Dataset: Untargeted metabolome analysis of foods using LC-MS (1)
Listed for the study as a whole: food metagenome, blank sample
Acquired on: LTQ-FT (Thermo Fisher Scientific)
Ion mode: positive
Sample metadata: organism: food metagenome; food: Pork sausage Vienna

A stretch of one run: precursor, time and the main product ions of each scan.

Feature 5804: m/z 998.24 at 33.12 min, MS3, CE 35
(681.0204,0.03) (755.6308,0.07) (803.9135,0.23) (804.5861,0.07) (885.5378,0.04) (901.2302,1.00) (906.0005,0.04) (924.8568,0.05) (950.2759,0.05) (963.2825,0.04) (980.6827,0.09) (989.0724,0.04)

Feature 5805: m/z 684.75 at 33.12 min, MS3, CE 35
(285.4634,0.13) (320.3754,0.23) (428.9926,0.21) (469.7806,0.16) (496.5609,0.28) (538.8177,0.41) (551.6996,1.00) (566.9937,0.71) (660.2057,0.44)

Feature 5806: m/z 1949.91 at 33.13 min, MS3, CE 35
(1624.2302,0.26) (1746.9695,0.17) (1819.2434,0.09) (1849.9509,1.00) (1866.5425,0.39) (1875.2107,0.18) (1878.6069,0.30) (1881.7434,0.09) (1885.2283,0.93) (1887.9390,0.34) (1889.7764,0.13) (1894.0315,0.08) (1899.4207,0.11) (1902.6887,0.63) (1905.7432,0.08) (1910.2097,0.08) (1914.2136,0.88) (1914.8440,0.35) (1917.1428,0.13) (1920.5208,0.08) (1923.9231,0.08) (1927.9612,0.11) (1930.2117,0.15) (1932.1414,0.08) (1934.6824,0.17) (1939.7454,0.06) (1943.2019,0.12) (1943.9148,0.06)

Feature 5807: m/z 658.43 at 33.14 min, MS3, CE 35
(194.7083,0.05) (213.1858,0.10) (252.2503,0.05) (310.2583,1.00) (349.4542,0.19) (407.4487,0.46) (418.2659,0.04) (445.9524,0.04) (446.5816,0.15) (464.2699,0.27) (504.7305,0.04) (543.6123,0.06) (560.8533,0.08) (561.4540,0.89) (571.3906,0.76) (640.4870,0.14)

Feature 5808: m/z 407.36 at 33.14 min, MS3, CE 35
(213.0788,1.00) (310.2496,0.30)

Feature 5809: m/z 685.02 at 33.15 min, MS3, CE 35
(334.4822,0.08) (385.8730,0.34) (421.3527,0.26) (434.9466,0.16) (461.5439,0.30) (469.9433,0.36) (471.4296,0.21) (518.5374,0.98) (521.3012,0.17) (550.4118,0.19) (558.3220,0.53) (606.3195,0.46) (629.0590,0.47) (645.8700,0.20) (655.5320,0.17) (659.8720,0.05) (661.1115,1.00) (661.9007,0.54) (668.0082,0.22) (672.6515,0.20) (673.3465,0.46)

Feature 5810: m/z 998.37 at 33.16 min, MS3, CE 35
(389.0082,0.04) (479.4907,0.05) (686.3240,0.08) (768.4722,0.07) (769.3201,0.03) (803.9546,0.27) (804.5570,0.52) (821.6338,0.06) (853.1102,0.06) (887.5242,0.07) (892.1855,0.19) (898.6759,0.07) (901.1888,1.00) (903.2394,0.04) (914.6115,0.06) (916.6904,0.04) (924.5621,0.11) (946.0220,0.04) (963.7008,0.05) (980.7405,0.11) (984.4175,0.15)

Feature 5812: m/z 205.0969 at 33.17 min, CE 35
(188.0059,1.00)

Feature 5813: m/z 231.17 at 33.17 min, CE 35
(71.8885,1.00) (86.0621,0.04) (132.0270,0.79) (185.0765,0.75) (202.8266,0.10) (213.0832,0.81)

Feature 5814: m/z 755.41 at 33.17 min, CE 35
(310.2533,0.15) (349.2993,0.06) (407.3516,0.62) (446.3076,0.16) (464.3713,0.04) (543.4620,0.06) (561.3088,0.56) (573.1195,0.03) (621.4101,0.05) (640.4138,0.07) (658.4937,1.00) (699.3132,0.04) (720.8682,0.03) (729.4111,0.05) (737.5026,0.12) (744.1522,0.03)

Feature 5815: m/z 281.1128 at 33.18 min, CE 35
(166.0152,0.08) (221.0551,0.04) (235.0358,0.18) (245.0781,0.15) (246.1234,0.10) (263.0097,1.00)

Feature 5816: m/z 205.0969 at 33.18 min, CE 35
(188.1788,0.07) (188.9948,1.00)

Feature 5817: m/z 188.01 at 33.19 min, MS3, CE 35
(144.0303,0.11) (145.9575,1.00)

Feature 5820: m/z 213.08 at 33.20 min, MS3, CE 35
(184.9988,1.00)

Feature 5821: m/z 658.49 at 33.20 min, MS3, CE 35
(252.1513,0.15) (292.3037,0.04) (310.2674,1.00) (321.5196,0.12) (349.3301,0.27) (359.3517,0.03) (407.3226,0.54) (428.2462,0.07) (446.2691,0.14) (464.2399,0.69) (543.2744,0.11) (561.5632,0.99) (571.3859,0.43) (614.5688,0.04) (640.5471,0.21)

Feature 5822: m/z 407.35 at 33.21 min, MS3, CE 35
(195.1464,0.05) (213.0911,1.00) (310.1620,0.78)

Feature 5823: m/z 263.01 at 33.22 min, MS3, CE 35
(221.0790,0.11) (235.1506,0.15) (245.0576,1.00) (246.1191,0.45)

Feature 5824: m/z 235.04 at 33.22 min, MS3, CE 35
(119.8143,0.04) (175.1647,0.25) (217.1293,1.00)

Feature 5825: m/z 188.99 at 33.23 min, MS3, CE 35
(145.0653,0.13) (146.0834,0.23) (146.9602,1.00) (171.0538,0.03)

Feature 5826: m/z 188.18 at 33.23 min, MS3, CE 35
(144.0463,0.04) (145.8880,1.00) (146.9564,0.14) (160.0931,0.07)

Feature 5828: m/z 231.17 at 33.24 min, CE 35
(72.0075,1.00) (131.9897,0.84) (185.1255,0.66) (202.8379,0.11) (213.0295,1.00)

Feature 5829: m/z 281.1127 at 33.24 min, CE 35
(166.0073,0.08) (220.9947,0.04) (235.0912,0.20) (245.0831,0.17) (246.0861,0.13) (263.0243,1.00)

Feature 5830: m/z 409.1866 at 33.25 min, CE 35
(188.1402,0.44) (205.0309,1.00) (368.3945,0.12) (377.4184,0.06) (391.1604,0.06)

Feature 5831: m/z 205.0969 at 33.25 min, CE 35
(188.9377,1.00)

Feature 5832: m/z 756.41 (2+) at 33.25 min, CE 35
(310.2076,0.23) (349.2341,0.15) (367.3333,0.12) (407.2585,0.73) (408.3554,0.28) (446.3553,0.19) (464.3571,0.20) (524.4861,0.08) (561.3979,0.98) (562.3576,0.36) (573.1381,0.10) (621.6537,0.40) (658.4180,1.00) (659.4472,0.59) (670.0804,0.09) (698.4791,0.32) (699.1837,0.33) (737.4783,0.10) (738.6282,0.12) (747.2599,0.09) (950.5720,0.40) (951.6411,0.17) (1047.6946,0.23) (1048.6737,0.11) (1144.6611,0.11) (1145.7504,0.07) (1257.6570,0.15) (1258.6417,0.17)

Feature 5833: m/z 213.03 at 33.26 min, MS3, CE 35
(67.2873,0.04) (71.8331,0.04) (160.0897,0.03) (185.0289,1.00)

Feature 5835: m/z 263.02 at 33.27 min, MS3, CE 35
(217.0965,0.03) (221.1627,0.17) (235.0250,0.20) (245.0520,1.00) (246.0564,0.54)

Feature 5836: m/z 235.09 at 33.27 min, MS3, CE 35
(119.9252,0.21) (172.1207,0.06) (175.0932,0.33) (190.1883,0.08) (217.0996,1.00) (218.1634,0.10)

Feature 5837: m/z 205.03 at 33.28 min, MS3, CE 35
(188.0107,1.00)

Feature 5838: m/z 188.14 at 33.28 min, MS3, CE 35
(144.1021,0.03) (146.0590,1.00) (159.9263,0.05)

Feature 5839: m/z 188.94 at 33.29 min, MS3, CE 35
(144.9626,0.11) (146.0464,0.26) (147.0226,1.00) (171.0972,0.04)

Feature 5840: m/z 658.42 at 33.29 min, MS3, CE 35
(195.0302,0.12) (280.2925,0.17) (308.1003,0.49) (310.1622,1.00) (311.0982,0.10) (349.3024,0.24) (350.3149,0.17) (367.3159,0.08) (407.4007,0.63) (408.1832,0.14) (464.3930,0.18) (561.4714,0.28) (571.3453,0.63) (572.5244,0.50) (640.4551,0.08)

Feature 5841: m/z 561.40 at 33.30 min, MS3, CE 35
(184.0948,0.10) (267.8889,0.06) (310.3176,0.12) (335.4225,0.30) (367.1094,1.00) (368.1964,0.23) (407.3193,0.48)

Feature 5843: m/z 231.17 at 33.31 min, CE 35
(71.9512,0.98) (86.0761,0.04) (132.0240,0.65) (185.1279,0.74) (213.0764,1.00)

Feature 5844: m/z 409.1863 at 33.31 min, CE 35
(188.0978,0.20) (205.0737,1.00) (391.1255,0.04)

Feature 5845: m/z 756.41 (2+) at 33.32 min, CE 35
(254.2877,0.14) (349.1750,0.17) (367.2635,0.17) (407.3615,1.00) (408.4012,0.36) (446.3555,0.16) (447.3248,0.13) (464.3135,0.25) (561.3999,0.95) (562.3905,0.50) (621.6491,0.63) (658.4518,0.93) (659.4960,0.93) (670.1620,0.32) (690.0191,0.15) (698.7266,0.92) (699.6026,0.22) (736.9999,0.11) (738.6119,0.16) (747.1564,0.28) (950.6774,0.75) (951.6988,0.34) (1047.7147,0.66) (1048.7788,0.44) (1144.6222,0.25) (1145.5763,0.12) (1257.6865,0.52) (1258.7297,0.19)

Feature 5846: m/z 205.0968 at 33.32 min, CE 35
(188.1540,0.06) (189.0258,1.00)

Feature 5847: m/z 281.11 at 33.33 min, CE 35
(166.0657,0.08) (221.1043,0.04) (235.1935,0.17) (245.1317,0.15) (246.0964,0.11) (263.0073,1.00)

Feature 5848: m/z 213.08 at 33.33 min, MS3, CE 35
(185.0356,1.00) (196.3223,0.05)

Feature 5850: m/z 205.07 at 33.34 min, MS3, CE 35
(188.0683,1.00)

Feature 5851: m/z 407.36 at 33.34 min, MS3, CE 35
(179.0106,0.03) (213.1754,1.00) (244.5930,0.04) (277.2276,0.15) (310.2257,0.35)

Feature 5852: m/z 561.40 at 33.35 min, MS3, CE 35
(252.3181,0.03) (270.1723,0.16) (310.4248,0.05) (367.3025,1.00) (407.3633,0.61) (464.4567,0.10)

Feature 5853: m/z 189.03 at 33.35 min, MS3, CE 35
(145.0300,0.11) (146.0737,0.27) (146.9348,1.00) (170.9595,0.03)

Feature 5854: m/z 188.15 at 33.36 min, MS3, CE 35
(145.9672,1.00) (160.1791,0.06)

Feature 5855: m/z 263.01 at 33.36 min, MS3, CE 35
(217.0466,0.04) (221.1184,0.14) (235.1188,0.19) (245.0568,1.00) (246.1207,0.56)

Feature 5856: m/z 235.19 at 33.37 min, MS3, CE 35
(120.0452,0.34) (172.1527,0.07) (175.0807,0.91) (190.0601,0.14) (217.1160,1.00) (218.0636,0.16)

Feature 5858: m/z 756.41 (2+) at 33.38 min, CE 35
(310.2404,0.14) (349.2565,0.17) (367.2783,0.24) (407.2306,0.77) (408.3478,0.41) (446.2996,0.21) (447.4141,0.15) (464.2319,0.37) (524.4781,0.14) (561.3997,0.88) (562.4630,0.50) (573.2217,0.34) (621.6255,0.62) (658.4656,0.77) (659.5154,0.76) (670.2682,0.22) (690.1149,0.13) (698.7186,1.00) (699.6249,0.13) (747.1975,0.27) (950.6259,0.80) (951.6785,0.26) (1047.6755,0.42) (1048.6460,0.31) (1144.7727,0.29) (1145.6764,0.19) (1257.6832,0.39) (1258.7013,0.27)

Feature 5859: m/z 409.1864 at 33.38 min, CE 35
(188.0836,0.23) (205.0704,1.00) (263.0293,0.07) (351.0299,0.04) (390.9959,0.07) (392.2174,0.06)

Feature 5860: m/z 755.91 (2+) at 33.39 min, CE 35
(310.2065,0.15) (349.1922,0.12) (367.2350,0.11) (407.2686,0.94) (408.3723,0.17) (446.3743,0.24) (464.2550,0.22) (543.4299,0.08) (561.3609,0.89) (562.3566,0.15) (621.5182,0.26) (640.4527,0.07) (658.4462,1.00) (659.4835,0.36) (669.9238,0.06) (689.7888,0.06) (698.5018,0.34) (699.1244,0.20) (737.4727,0.10) (738.5377,0.06) (950.5945,0.46) (951.6196,0.14) (1047.6372,0.30) (1048.5616,0.13) (1144.6108,0.12) (1145.7727,0.07) (1257.6272,0.15) (1258.7292,0.11)

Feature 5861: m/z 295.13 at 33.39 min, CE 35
(277.1205,1.00)

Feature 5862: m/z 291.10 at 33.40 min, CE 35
(121.9947,0.03) (144.8797,0.29) (162.0632,1.00) (170.0255,0.42) (234.1194,0.03) (245.0557,0.11) (273.0860,0.13) (274.0610,0.04)
